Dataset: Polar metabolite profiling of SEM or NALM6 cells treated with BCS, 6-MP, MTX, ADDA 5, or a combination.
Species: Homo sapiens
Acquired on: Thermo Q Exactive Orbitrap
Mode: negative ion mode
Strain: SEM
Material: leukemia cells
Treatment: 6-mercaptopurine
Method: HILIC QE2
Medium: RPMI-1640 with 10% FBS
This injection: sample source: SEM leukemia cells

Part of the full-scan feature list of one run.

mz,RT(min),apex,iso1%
236.933,13.03,1.7e5,-
509.078,13.03,1.4e5,22
256.955,13.05,6.9e5,-
116.988,13.05,1.5e5,-
427.054,13.08,2.1e5,-
135.031,13.10,1.0e6,-
257.981,13.10,8.4e5,14
138.966,13.10,3.9e5,-
221.031,13.10,2.1e5,-
278.980,13.10,1.6e5,14
87.009,13.13,7.2e5,-
337.042,13.15,1.2e6,12
172.026,13.15,7.1e5,6
116.000,13.15,1.3e5,-
271.473,13.20,1.8e5,24
543.952,13.25,4.5e5,26
579.028,13.25,2.7e5,-
521.984,13.25,9.7e5,12
317.052,13.27,1.3e5,13
141.021,13.28,8.5e5,8
312.036,13.31,4.9e5,17
219.015,13.36,7.3e5,8
345.058,13.38,7.8e5,12
379.012,13.38,1.3e6,10
117.021,13.38,2.3e5,-
400.994,13.38,1.8e5,9
349.042,13.41,2.8e5,15
518.090,13.45,1.6e5,26
289.020,13.46,1.7e5,22
159.031,13.46,1.5e5,-
231.015,13.46,1.3e5,-
245.031,13.48,1.5e5,-
303.036,13.51,1.7e5,14
173.010,13.53,3.3e5,-
205.000,13.56,1.8e5,-
229.959,13.61,1.6e5,-
187.967,13.64,1.7e5,-
259.010,13.64,1.6e5,14
126.021,13.64,1.4e5,-
337.042,13.66,9.7e5,11
215.998,13.69,1.6e5,-
199.009,13.71,4.1e5,-
394.063,13.79,3.3e5,12
319.031,13.94,3.3e5,-
345.058,13.94,7.2e5,13
159.529,13.97,3.0e5,12
172.063,13.97,2.1e5,-
440.011,13.97,2.1e5,18
342.045,13.99,1.2e6,-
418.030,13.99,3.7e5,16
373.042,13.99,3.1e5,-
364.027,13.99,2.6e5,-
313.004,13.99,1.6e5,7
240.052,13.99,2.1e6,11
110.026,13.99,7.9e5,7
111.010,13.99,6.6e5,-
216.052,13.99,5.0e5,8
663.116,13.99,2.9e5,22
284.041,13.99,2.6e5,12
196.062,13.99,1.7e5,-
146.047,13.99,1.3e5,-
273.062,14.02,5.4e5,13
435.079,14.02,1.5e5,-
213.041,14.02,1.5e5,-
335.062,14.06,7.2e5,-
217.036,14.07,2.0e5,-
275.041,14.12,2.3e5,11
153.114,14.25,1.5e5,-
281.015,14.30,1.2e5,-
336.058,14.46,1.5e5,-
347.026,14.51,1.1e6,14
229.977,14.63,2.4e5,-
131.084,14.71,1.3e6,5
369.198,14.71,1.4e5,12
183.114,14.74,1.1e6,-
195.087,14.74,3.6e5,7
188.021,14.74,1.6e5,-
205.095,14.74,1.4e5,-
178.061,14.76,3.3e5,7
156.079,14.76,1.3e5,-
138.095,14.79,3.9e5,-
235.079,14.79,1.4e5,-
116.930,14.84,7.4e5,-
194.907,14.84,3.5e5,-
519.050,14.91,2.3e5,21
185.988,14.96,2.1e5,-
254.982,15.03,2.6e5,6
214.000,15.22,1.0e6,-
170.011,15.25,5.4e5,-
254.982,15.53,1.2e5,-
390.032,15.69,1.7e5,-
128.037,15.71,4.8e5,-
378.988,15.79,6.0e5,-
322.981,15.84,2.0e5,-
426.955,15.84,1.5e5,21
155.002,15.84,1.3e5,-
167.977,15.87,1.3e5,12
432.942,15.89,2.4e5,-
366.971,15.89,2.0e5,16
168.985,15.89,1.8e5,-
128.037,15.92,5.0e5,-
127.005,15.92,3.0e5,8
121.031,15.97,2.7e5,-
166.055,15.97,1.7e5,-
141.003,16.15,2.1e5,7
444.948,16.15,1.4e5,-
335.008,16.17,2.0e5,16
94.981,16.18,2.2e6,-
94.981,16.56,2.0e6,-
363.977,16.62,8.6e5,15
127.005,16.62,2.6e5,-
118.943,16.69,3.1e5,-
381.988,16.77,1.5e5,17
294.904,16.82,1.4e5,-
172.959,16.98,2.7e5,-
94.981,17.21,2.0e6,-
154.949,17.29,1.9e5,-
80.965,17.31,5.5e5,-
94.981,17.34,2.0e6,-
121.031,17.47,2.6e5,-
94.981,17.55,2.0e6,-
101.025,17.93,2.6e5,5
127.005,18.09,2.1e5,-
121.031,18.14,2.2e5,-
180.959,18.22,1.8e5,-
158.936,18.25,1.6e5,-
224.907,18.30,1.5e5,-
246.930,18.32,1.5e5,-
94.993,18.40,1.9e5,-
80.965,18.43,6.1e5,-
365.993,18.47,2.5e5,-
94.981,18.48,2.0e6,-
111.010,18.48,4.3e5,-
127.005,18.50,2.2e5,-
199.171,18.53,1.9e5,-
162.954,18.55,3.2e5,-
229.026,18.58,1.4e5,-
115.042,18.58,1.3e5,-
162.954,18.60,4.7e5,-
228.947,18.62,1.6e5,-
91.639,18.65,3.0e5,-
122.973,18.65,2.9e5,-
211.954,18.65,2.7e5,-
74.962,18.65,1.3e5,-
335.061,18.65,1.3e5,-
103.414,18.65,1.3e5,-
401.085,18.65,1.3e5,-
162.967,18.67,6.4e5,-
288.887,18.67,4.0e5,-
228.839,18.67,3.0e5,-
895.372,18.67,2.2e5,-
122.932,18.67,1.7e5,-
294.768,18.67,1.4e5,-
180.927,18.70,1.1e6,-
162.954,18.70,8.1e5,-
362.891,18.70,5.1e5,-
123.972,18.70,4.9e5,-
162.905,18.70,3.8e5,-
294.890,18.70,2.2e5,-
163.995,18.70,2.0e5,-
334.732,18.70,1.5e5,-
248.895,18.72,3.3e5,-
686.780,18.72,4.6e5,-
548.829,18.72,4.4e5,-
182.924,18.72,3.7e5,-
244.963,18.72,3.6e5,-
122.973,18.72,2.7e5,-
268.939,18.72,2.5e5,-
335.398,18.72,2.4e5,-
315.402,18.72,2.4e5,-
79.865,18.72,2.1e5,-
706.783,18.72,1.8e5,-
971.691,18.72,1.8e5,-
620.814,18.72,1.5e5,-
348.388,18.74,1.9e6,-
441.864,18.74,1.5e6,-
480.853,18.74,1.1e6,-
864.722,18.74,9.6e5,-
237.932,18.74,7.0e5,-
772.248,18.74,6.1e5,62
613.300,18.74,6.0e5,-
458.827,18.74,4.2e5,-
402.884,18.74,4.0e5,-
124.973,18.74,3.7e5,-
468.855,18.74,3.6e5,-
580.313,18.74,3.5e5,80
898.209,18.74,3.3e5,-
225.969,18.74,2.9e5,-
82.973,18.74,2.7e5,-
394.852,18.74,2.6e5,-
588.836,18.74,2.6e5,-
454.352,18.74,2.4e5,-
103.414,18.74,2.4e5,-
243.979,18.74,2.0e5,-
222.916,18.74,2.0e5,-
460.823,18.74,1.6e5,-
189.009,18.74,1.4e5,-
277.925,18.76,1.5e6,-
286.890,18.76,1.2e6,-
489.853,18.76,2.4e5,-
